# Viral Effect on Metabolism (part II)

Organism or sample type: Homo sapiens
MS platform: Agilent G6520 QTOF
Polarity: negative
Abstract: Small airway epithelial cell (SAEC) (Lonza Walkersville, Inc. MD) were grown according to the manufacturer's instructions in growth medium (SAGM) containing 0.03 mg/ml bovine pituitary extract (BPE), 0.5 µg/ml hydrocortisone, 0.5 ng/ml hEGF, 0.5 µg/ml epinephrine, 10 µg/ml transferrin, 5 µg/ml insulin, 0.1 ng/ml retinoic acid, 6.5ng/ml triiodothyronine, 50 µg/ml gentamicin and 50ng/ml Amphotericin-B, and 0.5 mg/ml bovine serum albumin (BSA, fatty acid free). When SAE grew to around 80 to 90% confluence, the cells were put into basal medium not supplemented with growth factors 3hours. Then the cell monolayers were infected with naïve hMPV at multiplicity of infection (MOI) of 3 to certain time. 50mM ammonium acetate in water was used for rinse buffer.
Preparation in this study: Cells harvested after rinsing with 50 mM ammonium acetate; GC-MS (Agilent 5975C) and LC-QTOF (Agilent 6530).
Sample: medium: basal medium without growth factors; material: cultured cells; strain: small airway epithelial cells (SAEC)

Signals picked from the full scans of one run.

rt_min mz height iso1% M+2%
0.33 249.028 5.8e3 - -
0.53 280.983 2.9e3 - -
1.06 249.026 6.8e3 - -
1.68 574.486 4.1e3 39 25
1.70 572.479 7.1e3 44 -
1.71 59.014 8.8e3 - -
1.73 219.175 5.6e3 - -
1.73 315.288 3.2e3 - -
1.75 844.598 7.0e3 54 -
1.75 847.592 4.3e3 - -
1.75 235.181 3.9e3 - -
1.76 818.567 1.7e4 - -
1.76 790.547 1.5e4 41 101
1.76 816.571 1.1e4 50 -
1.76 776.574 5.4e3 44 -
1.76 389.325 5.0e3 30 -
1.76 788.541 4.9e3 52 -
1.76 804.591 3.9e3 55 -
1.78 778.563 6.7e3 47 37
1.80 448.262 3.3e3 - -
1.81 763.561 1.1e4 - -
1.81 820.570 1.0e4 46 -
1.81 761.572 7.3e3 - -
1.81 247.055 6.2e3 - -
1.81 766.527 5.3e3 52 -
1.81 762.547 5.3e3 - -
1.81 407.279 5.0e3 - -
1.81 765.543 4.8e3 - -
1.81 449.332 3.7e3 - -
1.81 755.457 3.4e3 55 39
1.81 736.530 3.3e3 75 -
1.81 735.534 2.9e3 - -
1.83 819.568 7.8e3 - -
1.83 607.383 6.3e3 40 -
1.83 414.252 3.3e3 - -
1.85 794.949 3.4e3 - -
1.85 434.293 3.1e3 - -
1.85 275.219 3.1e3 - -
1.85 844.945 3.0e3 - -
1.85 432.265 3.0e3 - -
1.85 447.276 2.9e3 - -
1.86 581.367 5.5e3 48 -
1.86 538.517 5.2e3 - -
1.86 416.268 4.9e3 - -
1.88 247.049 7.0e3 - -
1.88 165.021 3.1e3 - -
1.88 461.287 3.0e3 - -
1.90 249.027 4.2e3 - -
1.90 734.533 3.9e3 - -
1.90 121.030 3.6e3 - -
1.93 574.486 7.5e3 - -
1.95 572.479 1.2e4 41 -
1.96 433.294 9.8e3 - -
2.01 122.967 3.6e3 - -
2.08 534.488 3.2e3 - -
2.11 536.503 1.3e4 43 -
2.11 336.327 9.0e3 29 -
2.11 315.289 4.7e3 27 -
2.11 596.523 3.3e3 48 -
2.11 247.053 3.2e3 - -
2.13 341.305 2.9e3 25 -
2.15 445.188 4.2e3 - -
2.16 219.175 1.2e4 18 -
2.18 205.159 4.1e3 22 -
2.30 172.957 2.6e4 - -
2.30 136.937 5.4e3 - -
2.30 173.957 3.2e3 - -
2.30 698.549 3.0e3 - -
2.31 154.947 2.0e4 - -
2.31 186.973 5.1e3 - -
2.31 253.021 4.7e3 16 -
2.33 285.047 5.7e3 20 -
2.33 237.091 4.3e3 - -
2.33 249.029 3.3e3 - -
2.33 311.168 3.1e3 18 15
2.36 119.036 1.3e5 7 -
2.36 966.997 9.1e4 20 4
2.36 982.991 8.0e4 20 4
2.36 966.000 6.0e4 - -
2.36 940.000 1.7e4 22 -
2.36 996.010 1.4e4 23 4
2.36 955.972 1.1e4 21 35
2.36 125.007 9.8e3 8 18
2.36 284.267 7.8e3 16 -
2.36 253.217 5.5e3 16 -
2.36 281.248 4.8e3 20 -
2.36 116.928 3.2e3 - -
2.38 792.541 3.7e4 41 38
2.38 818.568 3.6e4 46 106
2.38 846.590 2.5e4 50 -
2.38 778.566 1.9e4 46 64
2.38 790.549 1.8e4 48 -
2.38 806.590 1.5e4 48 17
2.38 737.535 4.7e3 - -
2.38 832.603 4.0e3 45 -
2.38 671.464 3.9e3 - -
2.38 830.599 3.7e3 - -
2.38 697.482 3.2e3 - -
2.38 730.546 3.1e3 - -
2.38 756.555 3.1e3 - -
2.38 842.586 3.1e3 50 -
2.38 758.566 3.0e3 - -
2.40 763.566 2.5e4 - -
2.40 761.577 1.8e4 - -
2.40 764.546 1.7e4 - -
2.40 750.543 1.5e4 45 -
2.40 724.527 1.5e4 - -
2.40 816.570 1.4e4 47 -
2.40 844.599 1.3e4 49 -
2.40 726.541 1.3e4 50 -
2.40 765.561 1.1e4 - -
2.40 776.570 1.0e4 47 -
2.40 748.529 8.9e3 51 -
2.40 722.511 8.5e3 45 -
2.40 740.522 7.9e3 49 -
2.40 744.551 7.1e3 38 -
2.40 616.469 6.4e3 37 -
2.40 788.544 4.8e3 57 -
2.40 738.514 4.7e3 - -
2.40 759.566 4.2e3 46 -
2.40 735.535 3.8e3 - -
2.40 802.583 3.5e3 69 -
2.40 739.529 3.5e3 - -
2.40 736.527 3.3e3 - -
2.40 774.547 3.0e3 - -
2.41 235.181 2.6e4 - -
2.41 264.160 1.9e4 21 -
2.41 233.154 1.4e4 - -
2.46 742.538 2.1e4 44 -
2.46 696.496 4.1e3 51 -
2.48 700.527 2.4e4 47 14
2.48 714.507 2.2e4 43 -
2.48 698.512 1.2e4 45 -
2.48 716.521 1.2e4 39 13
2.48 356.102 4.2e3 20 -
2.48 712.491 3.3e3 45 -
2.50 672.495 1.4e4 43 21
2.50 688.491 8.6e3 40 19
2.50 686.476 6.9e3 42 -
2.56 844.946 3.4e3 18 -
2.58 794.948 3.9e3 21 -
2.61 744.953 3.2e3 18 -
2.65 388.153 4.5e3 28 -
2.70 247.050 8.4e3 16 -
2.70 285.045 3.8e3 - -
2.75 249.026 4.9e3 - -
2.76 799.546 1.8e4 51 -
2.76 797.531 1.7e4 51 -
2.76 795.516 8.4e3 54 -
2.78 773.532 7.7e4 45 19
2.78 771.516 3.5e4 48 -
2.80 769.502 9.0e3 49 -
2.81 745.501 4.1e4 44 -
2.83 743.488 1.1e4 44 -
2.85 719.485 1.1e4 45 30
2.85 473.281 3.1e3 41 -
2.86 302.065 1.3e4 - -
2.86 717.472 6.0e3 46 -
2.88 304.062 4.8e3 - -
2.90 421.226 5.7e4 23 9
2.91 464.313 7.2e3 - -
2.91 776.551 5.6e3 33 -
2.91 253.073 2.9e3 - -
2.93 465.304 4.1e4 31 10
2.93 134.047 3.3e4 - -
2.93 381.231 8.7e3 24 -
2.93 425.257 6.7e3 21 -
2.93 469.284 3.8e3 33 -
2.95 747.516 3.7e4 42 15
2.95 326.109 1.2e4 17 -
2.95 337.207 1.0e4 21 -
2.96 462.297 7.3e3 38 -
2.96 281.032 3.4e3 - -
2.98 436.282 1.6e4 25 -
2.98 266.089 6.7e3 21 -
2.98 502.292 6.0e3 32 -
3.00 480.307 7.3e3 29 -
3.00 180.991 3.0e3 - -
3.01 478.292 2.0e4 38 -
3.01 293.179 1.4e4 18 9
3.01 299.132 7.8e3 19 8
3.01 500.276 4.1e3 28 -
3.03 353.199 1.5e4 18 8
3.03 397.225 9.1e3 23 9
3.03 441.252 4.8e3 28 -
3.03 330.980 3.5e3 - -
3.05 309.174 1.6e4 21 12
3.06 279.038 7.7e3 - -
3.06 243.062 5.1e3 - -
3.06 452.276 4.2e3 29 -
3.06 476.278 3.9e3 - -
3.13 450.262 7.9e3 28 -
3.15 265.148 2.6e4 17 8
3.15 250.144 7.4e3 16 -
3.15 280.984 3.7e3 - -
3.18 367.357 3.0e3 29 -
3.20 325.183 5.5e3 26 -
3.23 365.340 4.2e3 27 -
3.26 311.168 6.0e3 20 8
3.26 230.987 3.8e3 - -
3.35 215.033 1.4e4 8 36
3.35 337.310 3.2e3 23 -
3.38 367.104 2.9e3 - -
3.40 311.295 3.6e3 24 -
3.41 355.284 3.3e3 - -
3.46 401.056 3.2e3 - -
3.50 309.279 3.9e3 23 -
3.53 887.564 6.4e4 49 -
3.53 249.021 6.1e3 14 -
3.53 130.993 3.3e3 - -
3.55 885.549 3.5e4 52 -
3.55 285.100 1.2e4 - -
3.55 209.075 3.5e3 - -
3.56 379.250 7.4e3 31 -
3.56 307.264 3.6e3 27 -
3.56 891.587 3.5e3 25 -
3.56 365.265 3.1e3 27 -
3.58 283.264 7.4e5 19 2
3.58 883.533 7.6e3 54 -
3.58 305.248 5.0e3 22 -
3.60 625.378 4.1e3 35 -
3.60 845.553 4.0e3 48 -
3.61 134.047 2.2e5 7 -
3.61 863.562 2.9e4 39 12
3.63 861.549 6.7e4 46 -
3.63 859.533 3.2e4 53 -
3.63 328.231 5.6e3 - -
3.65 857.517 7.3e3 55 -
3.65 847.564 3.6e3 - -
3.68 281.248 5.8e4 20 -
3.68 821.549 3.6e3 59 -
3.70 835.532 5.2e4 47 14
3.70 269.248 6.3e3 28 -
3.71 833.517 4.9e4 48 -
3.71 279.232 6.6e3 22 -
3.73 166.051 1.1e4 - -
3.73 831.501 6.5e3 50 -
3.78 423.109 5.3e3 - -
3.80 255.233 5.2e5 17 2
3.80 807.501 2.6e4 46 22
3.80 351.221 5.1e3 23 -
3.80 597.348 4.1e3 32 -
3.81 248.973 2.0e4 - -
3.81 805.486 6.8e3 48 -
3.81 113.024 3.8e3 - -
3.83 367.105 4.0e3 22 -
3.85 59.014 7.9e3 - -
3.86 700.356 3.3e3 - -
3.88 130.087 1.5e5 7 1
3.88 358.241 6.4e3 22 11
3.88 89.025 6.3e3 - -
3.88 399.082 3.9e3 - -
3.88 310.149 3.6e3 - -
3.90 253.217 2.0e4 23 -
3.90 472.200 1.6e4 - -
3.90 529.158 4.1e3 34 -
3.91 297.243 8.1e3 22 -
3.91 494.182 4.0e3 24 -
3.95 473.204 3.7e3 29 -
3.96 241.217 9.1e3 - -
3.98 209.069 3.6e3 - -
4.00 510.289 3.7e3 29 -
4.01 509.287 1.2e4 30 9
4.05 227.201 3.2e4 16 -
4.06 1034.991 3.9e3 - -
4.13 269.214 8.3e3 22 13
4.15 502.150 4.1e3 - -
4.15 225.186 3.0e3 - -
4.16 310.133 3.0e3 - -
4.18 378.088 3.1e4 - -
4.18 118.076 1.1e4 - -
4.18 314.104 3.0e3 - -
4.20 381.081 3.2e3 - -
4.21 296.134 1.4e4 - -
4.21 481.252 3.3e3 40 -
4.21 213.186 3.0e3 - -
4.23 481.172 5.1e3 35 -
4.23 336.249 3.6e3 - -
4.25 299.259 2.2e4 21 -
4.25 329.145 7.1e3 - -
4.25 249.033 3.3e3 - -
4.26 116.072 1.8e6 6 -
4.28 379.081 7.8e4 14 4
4.33 480.168 2.3e4 - -
4.35 199.170 8.9e3 17 -
4.36 255.132 3.7e4 14 -
4.36 328.143 3.3e4 - -
4.36 271.105 1.3e4 - -
4.36 460.192 1.3e4 - -
4.38 377.085 2.2e5 - -
4.38 193.054 8.6e3 - -
4.38 234.042 4.6e3 18 -
4.41 458.187 2.9e5 19 -
4.41 597.247 7.5e3 - -
4.43 244.138 1.2e4 18 7
4.43 156.064 9.4e3 - -
4.43 838.260 3.2e3 - -
4.43 561.165 3.0e3 - -
4.45 496.142 6.4e3 - -
4.45 823.290 3.2e3 - -
4.45 613.221 3.0e3 31 -
4.56 271.227 3.6e3 - -
4.58 822.285 9.3e3 - -
4.58 198.075 6.1e3 - -
4.60 208.071 9.4e3 - -
4.61 185.154 2.9e3 - -
4.75 171.139 1.1e4 - -
4.76 341.109 7.1e5 13 3
4.76 683.224 1.7e5 26 9
4.76 363.090 3.9e4 - -
4.76 705.206 3.6e4 27 9
4.76 741.182 5.5e3 31 82
4.76 1069.305 2.9e3 50 25
4.78 401.129 5.7e4 16 5
4.78 404.103 2.4e4 16 -
4.78 253.123 1.2e4 - -
4.78 721.180 1.1e4 25 -
4.78 727.187 4.4e3 31 -
4.80 456.171 8.5e3 25 -
4.80 423.109 5.8e3 - -
4.81 364.094 5.4e3 38 -
4.81 399.069 4.8e3 19 -
4.83 385.072 4.3e3 - -
4.88 179.056 2.7e4 9 -
4.91 239.077 5.0e3 - -
4.93 114.056 3.5e4 - -
4.95 157.123 4.3e4 11 1
5.01 249.027 4.8e3 - -
5.03 138.020 8.2e3 8 -
5.05 164.071 2.6e4 11 -
5.06 1151.706 1.7e4 64 -
5.06 249.028 6.2e3 - -
5.08 171.008 2.9e3 - -
5.10 129.056 1.5e4 - -
5.10 545.198 3.3e3 - -
5.16 599.319 9.2e3 34 12
5.16 415.153 3.7e3 29 -
5.18 203.082 8.0e4 14 -
5.18 225.068 8.1e3 15 -
5.18 621.303 3.5e3 32 -
5.20 241.038 3.0e3 - -
5.21 148.044 1.3e4 12 -
5.21 282.084 8.2e3 - -
5.21 143.107 6.1e3 - -
5.25 842.588 4.4e3 46 -
5.25 840.574 4.4e3 50 -
5.25 838.558 3.2e3 58 -
5.26 597.303 4.5e3 - -
5.31 812.542 1.4e4 49 -
5.33 814.557 1.1e4 48 -
5.36 810.525 7.2e3 52 -
5.45 788.543 6.0e4 44 13
5.45 808.509 3.8e3 - -
5.45 230.988 3.7e3 - -
5.46 787.531 2.0e4 - -
5.46 187.133 4.6e3 15 -
5.50 784.511 5.9e3 54 -
5.51 786.528 4.4e4 - -
5.58 746.531 3.6e3 41 17
5.61 129.090 3.6e3 - -
5.63 782.493 4.8e3 45 -
5.65 760.512 4.6e4 47 -
5.68 758.496 1.8e4 46 -
5.70 718.500 2.9e3 41 19
5.71 61.989 4.0e3 - -
5.75 248.972 1.5e4 - -
5.83 732.480 9.5e3 45 20
5.98 135.031 1.5e4 9 -
6.71 325.022 3.5e3 17 -
6.73 267.073 2.6e4 14 -
6.75 289.059 4.0e3 19 -
6.78 135.031 8.1e3 8 -
6.99 116.962 3.3e3 - -
7.08 180.066 9.3e3 - -
7.24 233.045 7.8e3 - -
7.24 285.045 3.2e3 - -
7.36 180.991 2.9e3 - -
7.63 274.053 3.2e3 - -
7.69 247.047 1.2e4 - -
7.73 130.992 2.9e3 - -
7.78 118.051 9.9e3 - -
7.81 121.029 5.0e3 - -
7.83 286.101 4.1e3 - -
7.88 343.094 4.8e3 26 -
7.96 183.017 9.3e3 8 -
7.96 280.984 2.9e3 - -
8.03 167.043 3.2e4 - -
8.03 357.132 1.2e4 21 -
8.04 335.094 6.4e3 18 -
8.06 128.037 1.9e4 - -
8.08 313.112 7.2e4 13 3
8.08 481.163 9.8e3 20 -
8.08 497.137 5.7e3 - -
8.09 127.051 5.7e4 - -
8.09 351.069 4.5e3 17 -
8.11 329.086 2.0e4 15 11
8.14 227.065 3.9e3 13 -
8.18 109.041 5.8e3 - -
8.19 1034.991 3.9e3 - -
8.21 387.046 3.6e3 16 -
